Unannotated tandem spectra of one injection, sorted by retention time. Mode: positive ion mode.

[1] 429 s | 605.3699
100.0012 | 20%; 173.0864 | 27%; 194.0779 | 21%; 251.0148 | 20%; 271.2746 | 25%; 325.1950 | 21%; 332.0903 | 26%; 335.1477 | 28%; 399.1867 | 24%; 416.1204 | 19%; 457.3508 | 23%; 537.3955 | 69%; 538.4012 | 34%; 539.9080 | 20%; 541.2037 | 19%; 575.5619 | 22%; 602.8378 | 23%; 603.4077 | 100%

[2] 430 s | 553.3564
135.1159 | 30%; 136.1149 | 29%; 149.1280 | 30%; 150.1482 | 30%; 173.0814 | 36%; 223.1062 | 34%; 263.2059 | 35%; 298.3452 | 52%; 313.1733 | 30%; 327.1942 | 40%; 333.1762 | 33%; 378.3424 | 34%; 441.2442 | 29%; 465.2300 | 36%; 471.0005 | 31%; 550.6335 | 43%; 551.3408 | 55%; 551.6274 | 100%

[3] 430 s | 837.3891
107.0459 | 42%; 122.0410 | 35%; 265.1210 | 36%; 325.2661 | 75%; 368.9771 | 56%; 381.0054 | 45%; 383.0006 | 38%; 408.9830 | 40%; 410.9974 | 45%; 501.0353 | 38%; 537.3963 | 100%; 538.3934 | 65%; 666.2216 | 37%; 667.2191 | 52%; 668.2134 | 52%; 670.2047 | 42%; 835.3993 | 77%; 837.3933 | 41%

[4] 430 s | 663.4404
216.9154 | 13%; 222.9576 | 13%; 233.9495 | 12%; 259.3036 | 11%; 383.1429 | 17%; 405.1826 | 12%; 439.2033 | 25%; 441.2233 | 13%; 495.2592 | 43%; 496.2677 | 22%; 551.3293 | 100%; 552.3305 | 42%; 553.3322 | 12%; 607.3842 | 49%; 608.3948 | 35%; 624.4932 | 12%; 660.9163 | 11%; 663.4479 | 12%

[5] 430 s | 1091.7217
109.1006 | 6%; 123.1363 | 5%; 240.9588 | 29%; 241.9713 | 6%; 242.9593 | 20%; 329.2131 | 7%; 409.1447 | 45%; 410.1514 | 11%; 411.1404 | 20%; 412.1414 | 11%; 537.3908 | 8%; 572.3345 | 6%; 577.3333 | 100%; 578.3343 | 48%; 579.0751 | 5%; 579.3304 | 77%; 580.3348 | 33%; 581.3433 | 7%

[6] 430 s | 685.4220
162.0706 | 33%; 171.0980 | 40%; 210.1187 | 30%; 210.1879 | 43%; 239.1504 | 34%; 244.1753 | 33%; 259.1049 | 31%; 285.0134 | 36%; 316.3196 | 31%; 372.1696 | 32%; 413.2190 | 32%; 457.2493 | 34%; 531.8502 | 36%; 537.4031 | 50%; 650.9302 | 35%; 651.4381 | 34%; 662.3133 | 33%; 685.4240 | 100%

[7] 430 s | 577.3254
123.1010 | 24%; 124.1189 | 27%; 143.0088 | 43%; 156.0885 | 32%; 196.9387 | 29%; 222.9427 | 24%; 240.9581 | 100%; 241.9658 | 29%; 242.9518 | 62%; 243.9576 | 25%; 255.7613 | 26%; 266.1331 | 24%; 389.4056 | 24%; 496.2723 | 28%; 528.4086 | 26%; 535.4412 | 28%; 575.3516 | 24%; 577.3250 | 45%

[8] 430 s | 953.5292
87.0099 | 36%; 115.0219 | 33%; 147.0474 | 33%; 149.0574 | 87%; 159.0743 | 36%; 163.1113 | 95%; 177.0474 | 33%; 471.2457 | 59%; 537.3906 | 81%; 538.3993 | 78%; 563.2318 | 100%; 564.2307 | 73%; 619.2885 | 94%; 620.2993 | 61%; 675.3433 | 41%; 676.3545 | 63%; 716.6682 | 34%; 731.4070 | 45%

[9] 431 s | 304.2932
102.9124 | 11%; 103.9326 | 24%; 118.9452 | 35%; 149.1232 | 24%; 157.0980 | 33%; 177.0872 | 46%; 185.1194 | 27%; 193.1533 | 18%; 202.8600 | 22%; 204.1719 | 28%; 205.1029 | 25%; 212.2350 | 100%; 263.1382 | 34%; 263.1866 | 20%; 287.1445 | 38%

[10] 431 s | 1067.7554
143.0096 | 25%; 144.0173 | 16%; 264.1886 | 16%; 314.1852 | 16%; 419.1964 | 17%; 456.4710 | 15%; 485.5037 | 16%; 532.4520 | 16%; 537.3972 | 45%; 538.4031 | 39%; 551.4199 | 25%; 553.2585 | 61%; 553.3709 | 100%; 554.2582 | 29%; 554.3664 | 31%; 555.3481 | 21%; 627.5762 | 17%; 799.1886 | 19%

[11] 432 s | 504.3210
95.0873 | 61%; 125.1278 | 60%; 133.0739 | 59%; 137.1223 | 61%; 163.1089 | 57%; 179.1006 | 69%; 179.1486 | 59%; 191.1227 | 92%; 195.1238 | 73%; 216.0954 | 59%; 252.9964 | 72%; 379.2103 | 52%; 389.2605 | 56%; 444.3206 | 57%; 455.3533 | 56%; 501.3386 | 100%; 501.3543 | 64%; 502.4683 | 79%

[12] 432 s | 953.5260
149.0591 | 43%; 163.1122 | 32%; 329.2159 | 24%; 415.1708 | 26%; 457.1786 | 24%; 537.3951 | 36%; 538.3853 | 29%; 563.2273 | 100%; 564.2249 | 35%; 619.2800 | 42%; 620.2776 | 33%; 636.0061 | 24%; 675.3354 | 33%; 675.3676 | 47%; 676.3184 | 24%; 676.3524 | 30%; 731.4075 | 29%; 732.4358 | 31%

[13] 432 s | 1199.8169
220.9878 | 3%; 264.8800 | 4%; 267.1146 | 3%; 272.8804 | 3%; 364.2788 | 4%; 376.8147 | 3%; 382.3794 | 3%; 531.8777 | 3%; 536.7545 | 3%; 537.3925 | 100%; 538.3981 | 27%; 539.3949 | 8%; 540.3871 | 10%; 551.0093 | 3%; 685.4355 | 22%; 686.4361 | 8%; 687.4297 | 4%; 691.4247 | 3%

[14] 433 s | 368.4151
91.0531 | 40%; 130.1522 | 57%; 144.9335 | 37%; 158.1543 | 53%; 176.0028 | 40%; 180.1622 | 39%; 236.1098 | 39%; 238.2572 | 60%; 256.2676 | 60%; 267.0047 | 100%; 268.0067 | 47%; 294.2640 | 40%; 301.1357 | 48%; 312.3249 | 76%; 313.1381 | 38%; 313.2754 | 41%; 349.2827 | 44%; 353.0648 | 44%

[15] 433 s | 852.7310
115.0199 | 38%; 143.0148 | 100%; 144.0145 | 20%; 145.0110 | 41%; 161.0257 | 39%; 219.2223 | 21%; 259.2426 | 20%; 268.8578 | 21%; 270.2793 | 23%; 275.1406 | 21%; 323.1778 | 21%; 329.2177 | 26%; 330.2083 | 25%; 337.0858 | 21%; 339.2527 | 23%; 537.3889 | 51%; 773.5919 | 22%; 808.0035 | 25%

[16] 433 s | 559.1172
86.9449 | 83%; 122.0982 | 79%; 123.1186 | 90%; 165.1613 | 83%; 168.0876 | 77%; 196.9224 | 83%; 236.1312 | 88%; 265.0205 | 73%; 348.4314 | 69%; 389.2445 | 69%; 390.1836 | 77%; 478.3202 | 71%; 489.2472 | 69%; 513.3952 | 85%; 517.4259 | 77%; 521.3860 | 83%; 555.3254 | 88%; 557.4827 | 100%

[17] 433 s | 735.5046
102.1264 | 42%; 163.0730 | 45%; 165.1204 | 37%; 173.0840 | 43%; 179.1019 | 58%; 185.1494 | 34%; 209.0093 | 38%; 220.1814 | 36%; 227.0807 | 34%; 497.3991 | 35%; 527.3338 | 33%; 531.4233 | 33%; 537.3967 | 60%; 577.3165 | 33%; 635.3182 | 33%; 732.9471 | 37%; 733.5245 | 45%; 735.5069 | 100%

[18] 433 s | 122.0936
53.0123 | 3%; 85.8939 | 28%; 93.0640 | 35%; 94.0073 | 24%; 106.0645 | 100%; 107.0753 | 41%

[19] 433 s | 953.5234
107.0507 | 34%; 149.0567 | 47%; 163.1115 | 45%; 164.1107 | 46%; 233.1616 | 30%; 329.2107 | 49%; 401.4114 | 30%; 416.1743 | 43%; 439.3254 | 43%; 441.3445 | 33%; 471.2357 | 38%; 527.3201 | 34%; 537.3876 | 96%; 563.2240 | 100%; 564.2242 | 42%; 619.2794 | 47%; 675.3480 | 35%; 731.4305 | 82%

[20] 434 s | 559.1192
49.0460 | 42%; 97.1105 | 48%; 136.1124 | 41%; 191.1829 | 43%; 205.1938 | 43%; 215.1656 | 50%; 269.0109 | 42%; 353.2963 | 41%; 360.0436 | 58%; 385.2177 | 49%; 389.2715 | 54%; 435.2851 | 41%; 467.7916 | 41%; 510.2786 | 46%; 521.3899 | 42%; 544.2131 | 45%; 556.4604 | 45%; 559.1268 | 100%

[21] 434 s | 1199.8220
329.1083 | 3%; 365.1146 | 4%; 401.9194 | 4%; 446.3969 | 4%; 506.3565 | 4%; 537.0952 | 4%; 537.3944 | 100%; 538.3953 | 34%; 539.3938 | 23%; 540.3885 | 5%; 543.8695 | 4%; 554.2371 | 4%; 685.4349 | 17%; 686.4294 | 10%; 689.2432 | 4%; 689.2797 | 6%; 693.3827 | 3%; 730.6364 | 4%

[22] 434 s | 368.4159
142.0911 | 15%; 193.1087 | 15%; 194.2083 | 16%; 196.1214 | 15%; 198.1390 | 20%; 199.0928 | 14%; 236.1615 | 17%; 239.2609 | 15%; 250.9626 | 16%; 260.2399 | 16%; 265.0212 | 17%; 266.9954 | 15%; 268.9652 | 14%; 268.9880 | 14%; 271.2484 | 19%; 312.3182 | 21%; 366.3669 | 15%; 368.4181 | 100%

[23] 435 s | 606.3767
123.1052 | 16%; 175.1560 | 18%; 201.1397 | 17%; 224.1864 | 16%; 248.9662 | 16%; 276.1581 | 15%; 473.7555 | 16%; 495.2636 | 23%; 537.3900 | 100%; 538.3868 | 33%; 538.5076 | 19%; 538.5954 | 18%; 545.3644 | 15%; 603.3538 | 20%; 603.3984 | 27%; 603.4501 | 26%; 603.5419 | 15%; 604.4273 | 18%

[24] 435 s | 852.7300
105.0004 | 24%; 115.0218 | 24%; 123.1185 | 25%; 128.1085 | 25%; 143.0151 | 100%; 145.0124 | 26%; 156.1007 | 24%; 231.2082 | 29%; 316.1104 | 27%; 319.3082 | 24%; 321.3123 | 24%; 329.2135 | 49%; 338.3353 | 46%; 354.9931 | 24%; 498.3534 | 25%; 537.3792 | 37%; 753.5385 | 24%; 756.5192 | 24%

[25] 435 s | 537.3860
136.1263 | 1%; 216.9866 | 2%; 225.0395 | 2%; 249.9753 | 1%; 269.3374 | 1%; 285.0063 | 2%; 328.2964 | 1%; 335.9828 | 1%; 339.0947 | 1%; 367.2094 | 1%; 369.2042 | 3%; 371.2174 | 1%; 385.1591 | 1%; 389.0556 | 1%; 413.6515 | 1%; 458.3645 | 1%; 500.8848 | 1%; 537.3919 | 100%

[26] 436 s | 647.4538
91.0150 | 44%; 109.0984 | 43%; 117.0876 | 37%; 120.0896 | 41%; 135.1065 | 51%; 161.0735 | 44%; 181.1840 | 43%; 184.9461 | 38%; 303.1385 | 44%; 373.2873 | 44%; 425.4128 | 45%; 478.8640 | 44%; 501.8519 | 38%; 537.3942 | 100%; 538.4106 | 75%; 558.4483 | 42%; 578.4019 | 44%; 644.4052 | 39%

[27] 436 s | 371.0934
90.0567 | 26%; 94.0747 | 41%; 109.1004 | 22%; 151.0346 | 28%; 159.1017 | 26%; 172.1110 | 25%; 184.1161 | 30%; 186.0820 | 24%; 208.0950 | 22%; 322.8090 | 25%; 324.3199 | 27%; 335.1843 | 31%; 350.2427 | 25%; 356.3069 | 24%; 368.4236 | 100%; 369.2719 | 26%; 369.3814 | 28%; 369.4245 | 27%

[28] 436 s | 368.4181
93.0716 | 21%; 93.9724 | 21%; 109.0984 | 21%; 116.1076 | 16%; 121.1060 | 19%; 140.0345 | 17%; 147.1172 | 16%; 179.1376 | 21%; 195.0302 | 18%; 216.1331 | 18%; 223.1594 | 18%; 264.1623 | 15%; 268.9880 | 21%; 272.2295 | 16%; 285.3256 | 20%; 289.8926 | 20%; 297.2107 | 18%; 368.4234 | 100%

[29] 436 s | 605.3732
133.0759 | 30%; 193.1391 | 28%; 234.1867 | 30%; 246.8727 | 26%; 260.2335 | 25%; 275.2096 | 25%; 293.1789 | 31%; 305.3466 | 26%; 317.1268 | 30%; 321.1447 | 25%; 476.1890 | 34%; 490.3126 | 26%; 537.3903 | 92%; 538.3858 | 38%; 542.3388 | 32%; 549.4352 | 25%; 560.8685 | 25%; 603.4330 | 100%

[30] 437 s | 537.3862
127.8879 | 1%; 135.0279 | 1%; 157.1010 | 1%; 168.9920 | 1%; 217.2760 | 1%; 219.9983 | 1%; 306.3040 | 1%; 329.1627 | 1%; 369.2028 | 3%; 386.1874 | 1%; 442.1432 | 1%; 443.4877 | 1%; 458.3776 | 1%; 492.0096 | 1%; 507.0558 | 1%; 514.3786 | 1%; 530.3091 | 1%; 537.3934 | 100%

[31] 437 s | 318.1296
91.0538 | 26%; 102.1263 | 18%; 105.0699 | 51%; 106.0532 | 20%; 106.0769 | 20%; 114.0084 | 35%; 116.0081 | 40%; 120.0809 | 20%; 133.0995 | 45%; 133.1196 | 22%; 141.0221 | 100%; 142.0242 | 39%; 143.0474 | 23%; 154.0164 | 20%; 161.0952 | 86%; 162.1059 | 24%; 175.0982 | 25%; 178.1263 | 58%

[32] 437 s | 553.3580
100.0670 | 34%; 105.9674 | 30%; 111.1160 | 31%; 118.0827 | 37%; 149.1474 | 33%; 173.1232 | 36%; 175.1456 | 30%; 200.8238 | 39%; 215.1278 | 36%; 270.2726 | 32%; 288.2245 | 32%; 298.3449 | 71%; 299.0736 | 30%; 337.2857 | 30%; 357.0514 | 30%; 385.0500 | 32%; 550.6252 | 100%; 551.4241 | 37%

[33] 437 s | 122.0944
104.0421 | 12%; 106.0617 | 44%; 107.0685 | 100%; 108.0780 | 49%; 122.0942 | 53%

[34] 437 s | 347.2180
113.0610 | 43%; 132.9612 | 49%; 146.9604 | 59%; 153.8609 | 47%; 162.8772 | 56%; 162.9230 | 100%; 167.0389 | 46%; 178.1667 | 46%; 180.9377 | 47%; 187.0636 | 42%; 190.0618 | 44%; 208.9776 | 46%; 224.9501 | 45%; 236.9760 | 41%; 275.0547 | 43%; 275.0778 | 55%; 331.1410 | 44%; 345.1620 | 42%

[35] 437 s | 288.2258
143.0847 | 18%; 176.1004 | 19%; 188.1049 | 20%; 214.1247 | 18%; 215.1337 | 17%; 216.1405 | 22%; 227.9783 | 18%; 229.0705 | 17%; 230.1530 | 30%; 231.1580 | 21%; 232.1727 | 18%; 233.1736 | 18%; 244.1619 | 18%; 245.1751 | 17%; 258.1833 | 44%; 259.1869 | 31%; 272.1958 | 100%; 273.2024 | 52%

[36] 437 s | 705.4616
121.9113 | 19%; 146.9436 | 18%; 177.0261 | 23%; 189.0041 | 18%; 191.1335 | 22%; 199.0985 | 19%; 207.0256 | 21%; 223.0644 | 21%; 226.1189 | 21%; 247.2389 | 17%; 262.1444 | 18%; 268.9164 | 24%; 357.1868 | 24%; 441.2146 | 17%; 463.2613 | 17%; 645.3204 | 28%; 680.4461 | 21%; 705.4705 | 100%

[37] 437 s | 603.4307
132.0951 | 16%; 174.1040 | 17%; 201.1540 | 13%; 229.1157 | 14%; 233.1517 | 15%; 246.1420 | 16%; 247.1305 | 14%; 274.1740 | 14%; 370.2059 | 15%; 376.2004 | 17%; 376.7120 | 14%; 505.9941 | 13%; 517.3728 | 23%; 537.3894 | 29%; 538.4160 | 13%; 542.3421 | 16%; 601.3536 | 18%; 603.4351 | 100%

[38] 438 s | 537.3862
111.1098 | 1%; 158.9639 | 1%; 177.1560 | 2%; 180.1917 | 1%; 188.1570 | 1%; 201.0187 | 1%; 247.8842 | 1%; 282.2501 | 1%; 306.3286 | 1%; 318.7350 | 1%; 369.2066 | 3%; 370.2055 | 1%; 403.1740 | 1%; 454.2877 | 1%; 483.7203 | 1%; 522.4639 | 1%; 534.0994 | 1%; 537.3923 | 100%

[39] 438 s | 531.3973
95.8652 | 12%; 101.9354 | 12%; 105.0002 | 100%; 106.0044 | 12%; 106.9953 | 15%; 108.0077 | 14%; 115.0199 | 18%; 119.0854 | 17%; 121.0580 | 13%; 123.0105 | 20%; 143.0144 | 53%; 161.0290 | 29%; 163.1442 | 17%; 221.1780 | 14%; 256.7969 | 12%; 273.0943 | 12%; 308.1672 | 12%; 529.3596 | 19%

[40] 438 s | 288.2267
136.1126 | 4%; 163.0095 | 5%; 167.8555 | 4%; 174.0894 | 9%; 216.1371 | 6%; 230.1537 | 11%; 232.1686 | 7%; 233.1787 | 6%; 236.2598 | 4%; 242.1547 | 6%; 242.7560 | 4%; 256.1693 | 6%; 258.1828 | 17%; 263.1525 | 10%; 272.1997 | 100%; 273.2046 | 41%; 274.2107 | 6%; 286.2071 | 5%

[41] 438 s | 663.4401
213.0603 | 11%; 236.9823 | 11%; 289.0938 | 14%; 306.2972 | 11%; 345.1575 | 21%; 389.4489 | 13%; 439.1973 | 30%; 439.2033 | 18%; 440.2017 | 15%; 495.2626 | 59%; 496.2661 | 24%; 551.3269 | 100%; 552.3274 | 45%; 607.3846 | 50%; 608.3898 | 18%; 634.3705 | 11%; 661.4467 | 58%; 663.4474 | 41%

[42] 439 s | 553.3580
113.9538 | 23%; 121.1062 | 23%; 137.0547 | 23%; 150.1263 | 26%; 186.1149 | 28%; 189.1302 | 29%; 190.9934 | 22%; 213.0806 | 23%; 247.2547 | 23%; 298.3390 | 32%; 299.1565 | 26%; 301.0564 | 22%; 316.1356 | 22%; 349.2159 | 23%; 536.2706 | 27%; 550.6221 | 100%; 551.3400 | 31%; 551.6273 | 80%

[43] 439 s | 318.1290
79.0395 | 14%; 98.9176 | 16%; 114.0089 | 53%; 116.0041 | 28%; 119.0777 | 16%; 121.0908 | 17%; 131.0860 | 13%; 141.0223 | 100%; 142.0340 | 17%; 143.0163 | 27%; 144.9607 | 25%; 152.8996 | 17%; 161.0943 | 32%; 162.1086 | 15%; 162.9745 | 24%; 172.1139 | 14%; 178.1198 | 25%; 183.1750 | 14%

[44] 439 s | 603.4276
121.0974 | 31%; 123.1198 | 25%; 131.1020 | 22%; 133.0761 | 22%; 147.1102 | 20%; 150.1238 | 26%; 184.0758 | 29%; 200.1279 | 22%; 246.1553 | 28%; 280.1752 | 22%; 292.1469 | 29%; 482.3285 | 20%; 518.8533 | 25%; 537.3981 | 100%; 538.3900 | 64%; 542.3376 | 27%; 565.4037 | 20%; 601.4697 | 21%

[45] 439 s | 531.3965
58.0103 | 10%; 99.8821 | 9%; 105.0004 | 100%; 105.0708 | 9%; 106.0045 | 10%; 110.1009 | 7%; 111.1185 | 8%; 119.0867 | 14%; 122.0962 | 8%; 133.0272 | 7%; 143.0150 | 40%; 144.0157 | 10%; 145.0092 | 10%; 148.9702 | 7%; 161.0461 | 7%; 162.0403 | 7%; 178.0660 | 7%; 216.9805 | 19%

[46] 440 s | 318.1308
91.0551 | 9%; 105.0667 | 16%; 114.0084 | 55%; 116.0055 | 17%; 128.0638 | 14%; 133.0981 | 38%; 134.0723 | 10%; 138.0914 | 10%; 141.0208 | 100%; 142.0259 | 30%; 143.0199 | 26%; 145.0607 | 9%; 146.0720 | 11%; 161.0950 | 49%; 162.1074 | 10%; 178.1225 | 11%; 178.1431 | 9%; 216.9910 | 9%

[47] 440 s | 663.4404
243.0385 | 14%; 345.1587 | 36%; 346.1614 | 19%; 347.1735 | 16%; 381.1355 | 14%; 401.2197 | 19%; 439.1969 | 42%; 440.2079 | 17%; 495.2639 | 53%; 496.2687 | 39%; 551.3264 | 100%; 552.3289 | 70%; 553.3353 | 15%; 607.3918 | 48%; 607.4566 | 20%; 608.3852 | 36%; 609.3900 | 15%; 661.4462 | 71%

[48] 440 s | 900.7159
60.9047 | 26%; 107.0500 | 44%; 129.0884 | 28%; 143.0185 | 44%; 161.1270 | 30%; 173.1311 | 40%; 175.1353 | 28%; 180.1785 | 25%; 205.1287 | 26%; 219.1735 | 42%; 323.2856 | 25%; 385.3827 | 54%; 527.2933 | 27%; 537.3976 | 100%; 539.3684 | 25%; 619.2574 | 27%; 620.2904 | 37%; 887.4673 | 28%

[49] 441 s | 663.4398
219.1668 | 14%; 327.0706 | 19%; 345.1595 | 50%; 377.2169 | 16%; 383.1388 | 27%; 401.2302 | 22%; 439.2021 | 72%; 440.1956 | 18%; 440.2113 | 27%; 495.2616 | 62%; 496.2685 | 51%; 544.0516 | 15%; 551.3276 | 100%; 552.3265 | 45%; 607.3786 | 55%; 608.3942 | 47%; 609.3884 | 14%; 661.4397 | 27%

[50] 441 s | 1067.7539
143.0145 | 26%; 263.2015 | 20%; 313.1783 | 23%; 314.2311 | 14%; 329.2185 | 12%; 371.2066 | 13%; 379.2103 | 14%; 389.4372 | 13%; 403.1861 | 14%; 537.3879 | 77%; 538.3912 | 42%; 539.3948 | 21%; 551.3782 | 26%; 552.4053 | 14%; 553.3696 | 100%; 554.3737 | 53%; 555.3732 | 31%; 832.4789 | 13%

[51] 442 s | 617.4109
105.0728 | 11%; 123.0348 | 9%; 140.9501 | 11%; 163.1219 | 8%; 168.9367 | 11%; 170.9299 | 10%; 196.9403 | 14%; 207.2063 | 9%; 219.1839 | 10%; 221.0064 | 10%; 240.9594 | 100%; 241.9635 | 13%; 242.9575 | 41%; 409.1440 | 43%; 411.1418 | 23%; 418.2434 | 9%; 577.3370 | 19%; 579.3356 | 15%

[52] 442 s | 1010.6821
143.0165 | 4%; 496.2921 | 38%; 497.2952 | 13%; 498.2975 | 2%; 537.3929 | 100%; 538.3962 | 33%; 539.3928 | 11%; 540.3894 | 3%

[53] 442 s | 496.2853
95.0853 | 6%; 112.1233 | 5%; 127.1081 | 5%; 133.1013 | 9%; 135.1187 | 10%; 143.0847 | 9%; 145.0941 | 5%; 149.1290 | 6%; 170.1064 | 5%; 219.8212 | 5%; 236.2076 | 6%; 254.8675 | 5%; 257.2180 | 5%; 259.1830 | 6%; 294.1820 | 5%; 482.4426 | 5%; 490.2293 | 6%; 496.2924 | 100%

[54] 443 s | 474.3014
105.0332 | 6%; 132.0860 | 7%; 135.1169 | 6%; 147.1193 | 10%; 148.1193 | 8%; 151.9878 | 6%; 174.0314 | 20%; 224.7741 | 8%; 250.0623 | 100%; 251.0670 | 13%; 306.1243 | 49%; 307.1256 | 16%; 349.2455 | 6%; 362.1872 | 87%; 363.1883 | 26%; 376.2546 | 6%; 471.3574 | 17%; 472.3631 | 12%

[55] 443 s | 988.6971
257.2339 | 6%; 284.0363 | 5%; 306.1222 | 23%; 307.1263 | 8%; 308.2195 | 6%; 329.2085 | 7%; 362.1859 | 100%; 363.1914 | 36%; 364.1930 | 8%; 418.2480 | 76%; 419.2554 | 23%; 420.2535 | 8%; 474.3119 | 52%; 475.3122 | 32%; 476.3215 | 14%; 537.3911 | 8%; 538.3761 | 5%; 538.4120 | 6%

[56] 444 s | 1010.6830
143.0165 | 4%; 419.2513 | 2%; 496.2929 | 34%; 497.2927 | 14%; 498.3019 | 3%; 537.3925 | 100%; 538.3954 | 24%; 539.3963 | 11%; 540.3771 | 2%

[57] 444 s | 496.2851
95.0755 | 46%; 105.1188 | 60%; 109.0997 | 100%; 113.9750 | 53%; 121.1017 | 48%; 135.1144 | 45%; 148.1168 | 46%; 163.1484 | 47%; 177.1691 | 45%; 187.0744 | 46%; 199.1424 | 60%; 203.1746 | 57%; 245.1870 | 46%; 248.1567 | 55%; 281.0652 | 45%; 345.3432 | 55%; 438.2429 | 51%; 494.5707 | 52%

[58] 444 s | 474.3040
109.0989 | 21%; 137.0080 | 19%; 149.1328 | 23%; 151.1326 | 21%; 169.0929 | 20%; 176.8884 | 23%; 203.1916 | 19%; 221.9599 | 20%; 249.9849 | 21%; 250.0625 | 100%; 306.1283 | 79%; 307.1176 | 37%; 362.1880 | 38%; 363.1952 | 30%; 418.2654 | 21%; 457.1851 | 22%; 471.3627 | 73%; 472.3692 | 34%

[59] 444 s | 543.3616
123.1185 | 37%; 134.9458 | 45%; 160.9120 | 34%; 163.9331 | 34%; 164.9464 | 47%; 179.9404 | 39%; 191.1720 | 37%; 216.9885 | 64%; 222.9960 | 41%; 224.9829 | 36%; 232.9943 | 38%; 329.1060 | 74%; 330.1022 | 51%; 336.2165 | 35%; 403.1484 | 43%; 539.3905 | 38%; 540.3923 | 100%; 541.4291 | 62%

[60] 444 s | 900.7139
95.0846 | 58%; 119.0808 | 36%; 133.1007 | 82%; 135.1181 | 60%; 143.0147 | 61%; 149.1329 | 64%; 163.1093 | 45%; 163.1446 | 48%; 173.1329 | 91%; 175.1447 | 97%; 182.1553 | 59%; 192.1502 | 36%; 193.1591 | 100%; 209.1672 | 45%; 211.1704 | 56%; 228.1928 | 72%; 244.1937 | 37%; 537.3941 | 55%

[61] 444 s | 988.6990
70.0339 | 30%; 115.0207 | 37%; 143.0130 | 98%; 194.1530 | 29%; 287.2723 | 31%; 333.7066 | 31%; 343.3377 | 47%; 361.1550 | 35%; 362.1892 | 100%; 363.1903 | 38%; 418.2476 | 65%; 471.4409 | 28%; 473.3853 | 31%; 474.3170 | 54%; 537.3851 | 63%; 539.4059 | 35%; 543.3733 | 32%; 954.1092 | 29%

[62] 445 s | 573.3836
89.0010 | 35%; 115.0211 | 27%; 119.0819 | 25%; 121.0097 | 28%; 143.0140 | 73%; 144.0195 | 23%; 145.0137 | 49%; 185.0193 | 27%; 235.2358 | 25%; 240.9172 | 30%; 240.9618 | 100%; 312.2228 | 37%; 371.2253 | 31%; 379.7410 | 26%; 409.1523 | 51%; 457.3469 | 25%; 553.4692 | 25%; 571.5015 | 48%

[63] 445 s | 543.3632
112.0474 | 34%; 114.9823 | 39%; 147.1157 | 38%; 149.1309 | 35%; 162.9332 | 88%; 182.9456 | 72%; 191.0373 | 35%; 209.1330 | 34%; 218.9945 | 68%; 220.9723 | 38%; 230.9949 | 66%; 247.0105 | 50%; 287.0599 | 47%; 300.0934 | 37%; 329.1024 | 73%; 538.3973 | 42%; 540.3915 | 100%; 541.3969 | 62%

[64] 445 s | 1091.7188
81.0732 | 4%; 125.1299 | 4%; 222.9575 | 4%; 240.9574 | 17%; 242.9549 | 12%; 409.1451 | 23%; 410.1432 | 11%; 411.1459 | 14%; 412.1423 | 7%; 537.3965 | 8%; 575.3954 | 4%; 577.3318 | 100%; 578.3325 | 36%; 579.3317 | 75%; 580.3362 | 18%; 581.3207 | 4%; 581.3265 | 9%; 685.3146 | 4%

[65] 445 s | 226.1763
92.9009 | 53%; 97.9991 | 52%; 101.9474 | 41%; 130.0693 | 39%; 134.0905 | 48%; 142.0580 | 51%; 154.9491 | 37%; 157.0922 | 100%; 170.1012 | 36%; 179.0871 | 29%; 181.0797 | 35%; 183.0887 | 33%; 184.1072 | 35%; 185.1121 | 38%; 196.1175 | 35%; 197.0788 | 52%; 197.9292 | 38%; 224.1389 | 48%

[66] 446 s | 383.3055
107.0874 | 47%; 109.0985 | 45%; 109.1151 | 42%; 160.1429 | 40%; 174.0988 | 43%; 175.1246 | 39%; 179.1750 | 39%; 185.1196 | 40%; 213.1386 | 45%; 219.2108 | 51%; 231.2023 | 43%; 243.2089 | 46%; 256.2007 | 39%; 320.2325 | 55%; 337.1552 | 48%; 340.3129 | 46%; 342.2617 | 41%; 383.3071 | 100%

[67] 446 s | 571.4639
89.0115 | 67%; 121.0985 | 67%; 137.1222 | 55%; 143.0163 | 100%; 161.1318 | 56%; 165.0615 | 67%; 220.9736 | 69%; 221.2282 | 56%; 252.1548 | 78%; 257.1382 | 71%; 259.2458 | 60%; 307.2069 | 63%; 314.2873 | 59%; 341.8384 | 58%; 363.2841 | 54%; 414.4052 | 56%; 415.0092 | 72%; 568.3795 | 74%

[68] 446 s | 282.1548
117.0686 | 22%; 120.0549 | 46%; 123.0788 | 16%; 129.0635 | 15%; 133.0762 | 17%; 135.0807 | 16%; 145.0679 | 26%; 152.0592 | 17%; 154.0636 | 18%; 155.0741 | 18%; 168.0749 | 21%; 180.0824 | 29%; 183.0668 | 50%; 198.0951 | 24%; 226.0959 | 100%; 227.1037 | 21%; 266.1270 | 20%; 282.1580 | 40%

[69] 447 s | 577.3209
94.0286 | 35%; 96.0973 | 35%; 98.9216 | 42%; 123.0790 | 39%; 145.9009 | 39%; 149.1306 | 36%; 168.9325 | 60%; 188.9661 | 34%; 240.9566 | 100%; 242.9572 | 60%; 244.1227 | 40%; 269.2107 | 34%; 295.1835 | 36%; 367.7062 | 39%; 409.1349 | 74%; 411.1442 | 68%; 574.3582 | 33%; 574.5038 | 38%

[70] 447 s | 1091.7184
124.1235 | 4%; 135.1137 | 5%; 143.0155 | 9%; 240.9579 | 32%; 242.9585 | 12%; 409.1465 | 27%; 410.1431 | 9%; 411.1453 | 13%; 412.1476 | 12%; 413.1486 | 7%; 531.4102 | 7%; 537.3878 | 8%; 541.5802 | 6%; 577.3338 | 100%; 578.3357 | 33%; 579.3320 | 66%; 580.3373 | 15%; 581.3219 | 8%

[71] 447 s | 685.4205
141.8259 | 56%; 166.9672 | 54%; 171.0894 | 51%; 239.1014 | 51%; 259.0251 | 56%; 384.1442 | 68%; 427.2464 | 91%; 427.8229 | 60%; 446.2676 | 58%; 454.9883 | 59%; 537.3838 | 100%; 598.3198 | 52%; 621.4138 | 65%; 629.4827 | 56%; 633.4189 | 51%; 665.4532 | 56%; 666.4291 | 65%; 683.4187 | 67%

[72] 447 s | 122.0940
105.9860 | 23%; 106.0674 | 25%; 107.0730 | 100%; 122.0963 | 32%

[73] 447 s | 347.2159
106.0803 | 81%; 129.1472 | 96%; 133.0257 | 72%; 144.9409 | 92%; 146.9366 | 91%; 150.0947 | 75%; 162.9322 | 89%; 172.9637 | 72%; 190.9275 | 98%; 204.1635 | 81%; 218.9894 | 75%; 222.9756 | 100%; 234.9859 | 85%; 245.1344 | 70%; 252.9681 | 66%; 259.0186 | 70%; 283.9595 | 100%; 327.1982 | 85%

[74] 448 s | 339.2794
101.0952 | 38%; 120.0899 | 54%; 135.1137 | 100%; 149.1160 | 47%; 156.1707 | 39%; 174.0807 | 35%; 188.0779 | 35%; 212.1428 | 35%; 213.1505 | 39%; 245.1219 | 35%; 255.1539 | 46%; 256.2606 | 35%; 283.1317 | 44%; 287.2121 | 51%; 298.2520 | 35%; 313.2405 | 41%; 319.1689 | 46%; 339.2795 | 52%

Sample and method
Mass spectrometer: maXis
Preparation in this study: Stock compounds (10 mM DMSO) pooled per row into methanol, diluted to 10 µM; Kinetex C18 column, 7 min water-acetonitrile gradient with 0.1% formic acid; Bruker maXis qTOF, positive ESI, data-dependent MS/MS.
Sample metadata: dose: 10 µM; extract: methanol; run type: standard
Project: NIH Pharmacologically Active Library
